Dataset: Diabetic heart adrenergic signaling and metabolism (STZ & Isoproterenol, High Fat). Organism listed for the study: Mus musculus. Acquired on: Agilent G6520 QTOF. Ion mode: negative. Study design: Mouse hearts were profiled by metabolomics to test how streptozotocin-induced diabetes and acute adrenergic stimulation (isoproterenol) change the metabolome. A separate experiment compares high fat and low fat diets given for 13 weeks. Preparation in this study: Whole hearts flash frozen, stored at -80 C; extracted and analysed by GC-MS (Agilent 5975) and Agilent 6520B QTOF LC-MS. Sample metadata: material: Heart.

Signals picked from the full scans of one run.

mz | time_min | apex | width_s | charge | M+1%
444.134 | 11.36 | 8.6e2 | 18 | - | -
168.836 | 11.36 | 8.3e2 | 15 | - | -
517.276 | 11.36 | 7.5e2 | 8 | - | -
465.151 | 11.36 | 7.3e2 | 14 | - | -
261.126 | 11.36 | 7.0e2 | 31 | - | -
636.214 | 11.37 | 1.2e3 | 64 | - | -
232.998 | 11.37 | 1.2e3 | 12 | - | -
529.294 | 11.37 | 8.1e2 | 4 | - | -
214.914 | 11.37 | 7.8e2 | 24 | - | -
432.261 | 11.37 | 7.6e2 | 28 | - | -
673.361 | 11.37 | 7.3e2 | 14 | - | -
374.136 | 11.37 | 7.0e2 | 8 | - | -
404.231 | 11.37 | 6.9e2 | 22 | - | -
248.046 | 11.39 | 1.3e3 | 30 | - | -
233.047 | 11.39 | 1.0e3 | 10 | - | -
318.149 | 11.39 | 7.1e2 | 12 | - | -
581.367 | 11.40 | 7.6e2 | 31 | - | -
288.069 | 11.42 | 9.7e2 | 35 | - | -
258.922 | 11.45 | 1.4e3 | 56 | - | -
176.983 | 11.45 | 1.1e3 | 12 | - | -
291.098 | 11.45 | 7.2e2 | 24 | - | -
92.931 | 11.47 | 8.7e2 | 8 | - | -
529.287 | 11.49 | 1.0e3 | 9 | - | -
257.820 | 11.49 | 8.5e2 | 56 | - | -
287.911 | 11.49 | 7.7e2 | 16 | - | -
173.959 | 11.50 | 1.1e3 | 29 | - | -
253.019 | 11.50 | 9.6e2 | 10 | - | -
502.258 | 11.50 | 9.1e2 | 55 | - | -
517.286 | 11.50 | 8.2e2 | 14 | - | -
290.066 | 11.50 | 6.9e2 | 7 | - | -
176.902 | 11.50 | 6.8e2 | 8 | - | -
472.247 | 11.52 | 1.0e3 | 61 | - | -
361.187 | 11.52 | 8.6e2 | 11 | - | -
444.237 | 11.52 | 8.2e2 | 10 | - | -
292.890 | 11.52 | 7.3e2 | 17 | - | -
474.246 | 11.54 | 7.4e2 | 7 | - | -
503.275 | 11.55 | 1.1e3 | 43 | - | -
263.006 | 11.55 | 8.9e2 | 16 | - | -
521.113 | 11.55 | 8.6e2 | 46 | - | -
421.229 | 11.55 | 8.5e2 | 12 | - | -
